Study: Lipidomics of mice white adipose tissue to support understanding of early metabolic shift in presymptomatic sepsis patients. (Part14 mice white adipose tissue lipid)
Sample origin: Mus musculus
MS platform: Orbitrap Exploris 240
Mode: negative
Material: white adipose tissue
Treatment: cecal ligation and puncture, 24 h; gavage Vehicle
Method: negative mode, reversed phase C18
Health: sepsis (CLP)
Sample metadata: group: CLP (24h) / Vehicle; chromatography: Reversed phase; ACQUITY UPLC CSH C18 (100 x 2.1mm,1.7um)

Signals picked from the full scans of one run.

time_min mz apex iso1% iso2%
0.53 219.845 1.2e6 - -
0.54 201.802 2.1e6 - -
0.55 218.817 1.0e7 - -
0.55 220.814 1.0e7 3 34
0.55 241.824 3.6e6 - -
0.55 205.840 1.9e6 2 102
0.56 228.846 1.1e6 - -
0.58 298.943 1.7e7 4 4
0.63 206.973 3.6e6 5 -
0.63 328.995 2.6e6 12 11
0.64 311.002 2.5e6 17 8
0.64 329.927 2.3e6 20 40
0.64 339.956 1.1e6 22 11
0.65 281.010 5.4e6 - -
0.65 223.028 3.5e6 - -
0.65 357.008 2.9e6 18 11
0.65 299.935 2.4e6 - -
0.65 375.932 1.5e6 21 40
0.65 309.963 1.4e6 15 9
0.72 403.946 4.0e6 27 47
0.72 385.021 3.9e6 24 14
0.72 413.974 3.2e6 27 15
0.74 297.047 9.7e6 - -
0.74 300.963 2.0e6 15 75
0.74 298.047 1.7e6 - -
0.74 299.043 1.4e6 - -
0.75 297.107 6.8e6 17 4
0.75 209.155 2.7e6 17 -
0.75 339.074 2.3e6 18 -
0.75 253.145 2.2e6 18 -
0.75 269.131 1.8e6 14 -
0.76 223.028 1.3e7 - -
0.76 225.008 5.9e6 - -
0.76 239.060 4.5e6 - -
0.76 202.079 2.4e6 14 -
0.76 224.027 1.8e6 8 -
0.76 538.061 1.8e6 30 69
0.76 574.038 1.6e6 30 94
0.76 433.964 1.2e6 31 16
0.76 225.025 1.1e6 - -
0.77 383.982 1.7e7 22 10
0.78 355.028 2.3e7 20 10
0.78 532.038 1.3e7 43 29
0.79 373.953 1.5e7 22 44
0.80 363.924 3.3e6 21 68
0.81 578.043 5.7e6 37 27
0.81 568.014 1.3e6 40 56
0.82 401.034 1.7e7 22 10
0.82 624.049 6.0e6 45 31
0.82 614.020 5.2e6 45 61
0.82 595.095 4.9e6 45 30
0.82 419.959 2.9e6 24 43
0.82 373.039 1.9e6 21 19
0.82 429.987 1.3e6 28 15
0.83 409.930 3.1e6 22 71
0.86 422.219 1.5e6 22 -
0.86 317.101 1.5e6 17 -
0.88 652.062 1.6e6 48 40
0.88 311.169 1.1e6 21 -
0.89 429.047 1.8e7 29 14
0.89 447.972 1.6e7 29 45
0.89 458.001 1.0e7 33 16
0.89 437.943 5.3e6 32 80
0.89 680.075 4.1e6 61 44
0.90 388.155 2.2e6 26 4
0.92 415.032 3.4e6 26 14
0.92 433.956 2.9e6 25 50
0.92 443.985 1.4e6 33 -
0.92 423.927 1.1e6 28 78
0.98 223.028 2.4e6 - -
1.02 313.078 1.1e6 20 15
1.05 588.330 2.9e6 33 7
1.05 523.970 2.5e6 - -
1.05 525.967 1.3e6 31 -
1.06 505.045 5.4e6 34 21
1.06 389.076 3.9e6 31 19
1.06 513.940 2.1e6 40 90
1.06 435.082 2.0e6 29 18
1.07 202.079 2.4e6 10 -
1.08 503.066 1.9e7 38 18
1.08 521.991 1.4e7 37 49
1.08 532.019 1.1e7 41 23
1.08 564.330 5.7e6 29 8
1.08 511.962 4.6e6 38 75
1.08 828.113 3.6e6 76 -
1.08 489.014 2.3e6 38 24
1.08 373.045 2.0e6 27 18
1.08 507.939 1.8e6 30 50
1.08 517.968 1.1e6 40 24
1.10 500.278 1.6e6 32 -
1.11 221.155 3.4e6 15 -
1.15 528.273 1.3e6 31 7
1.24 446.385 3.1e6 27 5
1.27 507.975 2.9e6 35 54
1.27 489.050 2.7e6 35 22
1.27 518.004 1.5e6 41 21
1.32 473.282 1.1e6 29 6
1.35 436.059 2.8e6 25 37
1.35 373.045 2.3e6 31 19
1.35 426.031 1.8e6 28 71
1.35 551.983 1.7e6 42 61
1.35 533.059 1.5e6 44 29
1.36 540.330 7.1e6 27 5
1.36 503.066 4.3e6 36 24
1.36 521.991 4.0e6 39 51
1.36 532.019 3.4e6 36 21
1.36 417.135 3.3e6 25 7
1.36 297.047 2.4e6 - -
1.36 562.012 1.3e6 38 24
1.38 511.962 1.1e6 37 84
1.39 581.958 1.8e6 46 57
1.39 563.033 1.7e6 46 27
1.39 591.986 1.1e6 49 26
1.42 573.390 3.2e6 31 7
1.42 202.079 2.2e6 14 -
1.43 577.085 2.9e7 45 27
1.43 596.009 1.5e7 46 58
1.43 606.038 1.1e7 44 27
1.43 585.981 7.6e6 45 86
1.43 223.028 6.3e6 - -
1.43 976.150 6.2e6 94 88
1.43 239.060 6.1e6 - -
1.43 373.045 3.6e6 27 19
1.43 1012.127 2.4e6 84 94
1.43 589.977 2.4e6 29 -
1.43 993.202 1.3e6 100 92
1.43 566.346 1.2e6 30 8
1.51 678.978 4.7e6 24 3
1.51 677.981 1.1e6 - -
1.52 426.103 1.8e6 19 56
1.52 581.958 1.1e6 41 59
1.81 473.073 3.9e6 31 16
1.81 491.998 2.6e6 31 49
1.81 502.027 1.8e6 35 15
1.81 481.969 1.3e6 31 76
1.88 438.059 1.2e6 21 93
1.93 568.362 9.8e6 30 6
1.93 206.973 4.4e6 4 2
2.01 670.028 1.2e7 51 67
2.01 663.995 3.1e6 44 20
2.02 651.104 2.6e7 54 37
2.02 659.999 8.3e6 51 97
2.02 680.057 7.3e6 53 36
2.02 1124.188 6.1e6 100 102
2.02 1162.163 3.5e6 80 52
2.02 1160.164 3.1e6 89 -
2.02 202.079 2.5e6 13 -
2.02 1141.239 1.8e6 93 98
2.02 697.973 1.1e6 43 52
2.03 239.060 1.5e7 - -
2.03 223.028 9.6e6 - -
2.03 313.078 6.7e6 22 15
2.03 581.140 2.9e6 44 35
2.03 480.309 2.3e6 28 -
2.03 240.059 2.0e6 10 5
2.03 571.111 1.7e6 54 72
2.03 241.056 1.6e6 - -
2.03 224.027 1.1e6 - -
2.06 327.233 1.1e6 25 -
2.07 454.134 2.6e6 23 58
2.07 464.163 1.1e6 23 32
2.15 490.111 2.3e6 24 95
2.16 454.134 5.1e6 25 60
2.16 464.163 1.1e6 22 -
2.17 445.238 3.4e6 24 -
2.20 667.533 2.3e7 41 10
2.20 666.536 5.3e6 - -
2.20 325.184 1.6e6 18 3
2.20 311.169 1.5e6 21 4
2.24 521.082 5.1e6 47 33
2.24 454.134 5.0e6 23 63
2.25 567.088 1.8e7 49 34
2.25 490.111 1.7e6 32 101
2.25 507.121 1.4e6 46 28
2.25 299.026 1.1e6 - -
2.27 671.099 3.3e6 57 47
2.28 447.064 1.2e6 34 23
2.35 577.085 1.7e7 45 28
2.35 596.009 1.3e7 48 61
2.35 585.981 9.0e6 51 98
2.35 589.975 2.9e6 - -
2.36 497.093 1.0e7 43 56
2.36 606.038 4.9e6 46 30
2.36 575.109 3.7e6 43 -
2.36 977.151 2.0e6 77 52
2.36 976.150 2.0e6 - -
2.37 923.239 3.2e6 - -
2.37 924.240 3.1e6 88 51
2.37 524.111 1.1e6 - -
2.38 461.116 2.6e8 42 25
2.38 507.121 1.3e8 44 26
2.38 202.079 7.4e6 11 -
2.38 465.111 6.2e6 23 -
2.38 203.087 2.7e6 - -
2.38 417.071 1.3e6 30 -
2.40 421.226 2.4e6 21 -
2.40 444.068 1.4e6 - -
2.40 265.148 1.2e6 - -
2.40 249.978 1.1e6 - -
2.40 277.184 1.1e6 - -
2.40 235.926 1.1e6 - -
2.41 325.184 6.3e6 16 -
2.41 311.169 6.0e6 17 -
2.41 279.233 5.7e6 18 -
2.41 206.973 4.6e6 - -
2.41 470.161 4.4e6 24 -
2.41 450.103 4.3e6 21 60
2.41 440.074 4.2e6 23 87
2.41 339.200 3.3e6 21 -
2.41 441.207 3.1e6 19 -
2.41 704.395 3.1e6 48 -
2.41 297.153 2.7e6 17 -
2.41 675.442 2.3e6 - -
2.41 460.132 2.1e6 - -
2.41 642.395 2.1e6 47 -
2.41 304.914 1.8e6 - -
2.41 484.213 1.5e6 37 -
2.41 938.630 1.1e6 68 -
2.41 725.424 1.1e6 - -
2.41 413.213 1.1e6 36 -
2.42 567.088 2.4e6 54 35
2.42 464.154 1.4e6 26 60
2.42 379.158 1.3e6 - -
2.42 694.366 1.2e6 50 43
2.44 671.099 7.1e6 68 52
2.44 717.105 4.2e6 70 51
2.44 389.076 2.7e6 30 -
2.45 445.085 1.4e6 33 21
2.45 373.045 1.1e6 28 24
2.55 419.180 2.0e6 26 3
2.69 671.099 1.1e6 54 41
2.82 419.180 1.2e6 28 3
2.93 744.047 8.4e6 63 -
2.93 202.079 3.7e6 13 -
2.93 203.087 1.1e6 - -
2.94 725.122 1.9e7 59 44
2.94 1272.225 3.7e6 119 -
2.94 1308.202 2.2e6 120 -
2.95 313.078 3.6e7 22 12
2.95 655.159 1.7e7 56 39
2.95 239.060 6.3e6 - -
2.95 754.076 4.7e6 60 43
2.95 645.130 3.6e6 57 74
2.95 223.028 3.6e6 - -
2.95 297.047 3.4e6 - -
2.95 387.097 2.6e6 32 21
2.95 1289.277 1.3e6 115 -
2.95 681.156 1.2e6 64 44
2.96 746.045 6.6e6 48 31
2.97 729.120 1.5e6 31 10
2.98 734.018 7.1e6 59 108
2.98 738.013 3.0e6 50 -
2.98 771.992 1.1e6 61 54
3.04 482.166 5.5e6 26 62
3.04 595.101 2.6e6 48 37
3.05 492.194 5.1e6 25 30
3.05 473.270 2.4e6 26 5
3.05 445.275 1.1e6 24 -
3.06 502.223 3.4e6 27 6
3.06 311.169 2.5e6 16 4
3.06 325.184 2.1e6 21 5
3.06 421.226 1.4e6 20 -
3.06 339.200 1.1e6 25 -
3.07 355.158 8.3e6 24 5
3.07 416.074 4.7e6 19 96
3.07 426.103 2.4e6 19 63
3.07 249.978 2.0e6 - -
3.07 235.926 1.7e6 - -
3.07 446.160 1.6e6 21 -
3.07 610.390 1.5e6 51 -
3.07 420.068 1.4e6 23 14
3.07 594.395 1.1e6 45 12
3.18 723.595 6.0e7 43 11
3.18 722.598 1.4e7 - -
3.18 325.184 6.5e6 22 5
3.18 311.169 6.0e6 20 4
3.18 281.249 4.4e6 19 2
3.18 393.277 3.5e6 27 36
3.18 339.200 3.4e6 23 5
3.18 473.270 2.6e6 28 6
3.18 421.226 2.6e6 23 4
3.18 297.153 2.5e6 21 -
3.18 791.582 2.3e6 42 12
3.18 202.079 2.2e6 13 -
3.18 502.223 2.0e6 25 5
3.18 265.148 1.4e6 16 -
3.18 277.184 1.3e6 14 -
3.18 843.489 1.1e6 37 38
3.18 291.200 1.1e6 17 -
3.19 671.099 2.1e6 60 51
3.21 442.090 1.8e6 19 89
3.21 492.194 1.4e6 29 39
3.22 482.166 4.7e6 23 60
3.22 641.107 3.8e6 59 44
3.23 518.142 1.6e6 27 93
3.23 373.045 1.2e6 32 19
3.25 521.082 1.7e7 47 32
3.25 611.132 5.9e6 52 39
3.25 581.140 5.3e6 51 35
3.25 657.138 2.1e6 58 36
3.26 725.125 3.1e6 57 35
3.26 647.109 2.8e6 50 58
3.26 710.050 1.5e6 68 46
3.26 700.020 1.3e6 51 77
3.26 674.128 1.1e6 44 31
3.28 445.084 4.2e7 40 25
3.28 651.103 6.2e6 49 34
3.28 535.135 4.4e6 47 32
3.28 571.111 3.6e6 42 59
3.28 202.079 2.5e6 13 -
3.29 670.028 7.5e6 50 68
3.29 680.057 5.3e6 51 37
3.29 660.000 2.2e6 53 86
3.32 223.028 1.8e6 - -
3.35 206.973 3.4e6 6 -
3.35 219.845 1.3e6 - -
3.35 731.065 1.2e6 66 56
3.36 717.105 5.9e6 61 49
3.36 671.099 3.8e6 59 49
3.36 641.107 1.1e6 56 39
3.40 657.138 2.4e6 56 40
3.46 744.047 1.1e6 72 -
3.47 521.082 1.6e7 46 30
3.47 727.097 6.3e6 62 46
3.47 725.125 5.9e6 56 -
3.47 611.133 4.7e6 53 40
3.47 647.109 1.9e6 53 79
3.47 674.128 1.8e6 55 39
3.47 202.079 1.6e6 10 -
3.48 746.025 8.9e6 59 74
3.48 735.996 5.7e6 56 101
3.48 756.054 4.3e6 59 46
3.48 739.992 2.4e6 44 22
3.54 671.099 1.3e6 63 49
3.75 810.034 7.5e6 - -
3.75 818.065 7.2e6 66 83
3.75 808.037 6.5e6 - -
3.75 812.032 3.3e6 52 -
3.75 846.011 1.1e6 60 -
3.76 799.141 1.4e7 65 53
3.76 828.094 3.7e6 63 52
3.76 1456.241 1.7e6 137 -
3.77 729.177 5.4e7 68 53
3.77 313.078 2.7e7 23 13
3.77 239.060 1.9e7 - -
3.77 387.097 1.3e7 31 18
3.77 223.028 6.8e6 - -
3.77 719.149 6.6e6 62 79
3.77 202.079 3.5e6 10 -
3.77 1420.263 3.1e6 131 -
3.77 297.047 2.6e6 17 14
3.77 240.058 2.5e6 11 5
3.77 755.174 2.3e6 58 42
3.77 241.056 1.9e6 - -
3.77 224.027 1.1e6 - -
3.77 1437.315 1.1e6 106 -
3.79 519.103 3.3e6 48 34
3.80 809.037 4.1e6 - -
3.80 811.035 4.1e6 - -
3.81 443.247 2.0e6 36 13
3.82 744.047 1.5e6 58 82
3.83 578.141 2.3e6 39 45
3.83 568.112 2.1e6 35 68
3.83 559.216 1.2e6 39 19
4.01 580.181 3.4e6 36 67
4.01 570.153 2.7e6 33 91
4.01 590.210 1.4e6 38 33
4.06 595.101 1.1e7 53 39
4.06 444.106 2.9e6 22 93
4.06 454.134 1.7e6 23 64
4.11 655.159 1.3e6 57 42
4.14 223.028 2.3e6 - -
4.14 297.047 1.4e6 - -
4.15 206.973 1.9e6 - -
4.15 470.121 1.5e6 24 95
4.18 758.080 1.1e6 57 72
4.20 739.156 1.4e6 55 36
4.20 748.052 1.2e6 57 97
4.37 671.099 2.0e6 - -
4.38 914.009 1.5e6 76 -
4.39 916.007 1.8e6 58 52
4.43 743.139 4.9e6 66 54
4.44 850.037 1.4e6 70 84
4.45 672.100 1.1e6 - -
4.46 755.961 1.9e6 54 55
4.47 763.992 6.0e6 61 98
4.47 755.096 5.3e6 59 45
4.47 774.021 4.3e6 59 73
4.47 753.964 1.5e6 64 -
4.47 784.049 1.2e6 57 42
4.54 564.344 1.1e6 37 7
4.77 877.157 1.7e6 39 15
4.78 873.159 1.1e7 72 58
4.79 803.196 6.2e7 73 63
4.79 239.060 4.7e7 - -
4.79 223.028 1.7e7 - -
4.79 313.078 8.4e6 22 13
4.79 793.168 6.4e6 74 83
4.79 240.059 6.0e6 10 7
4.79 387.097 5.7e6 36 20
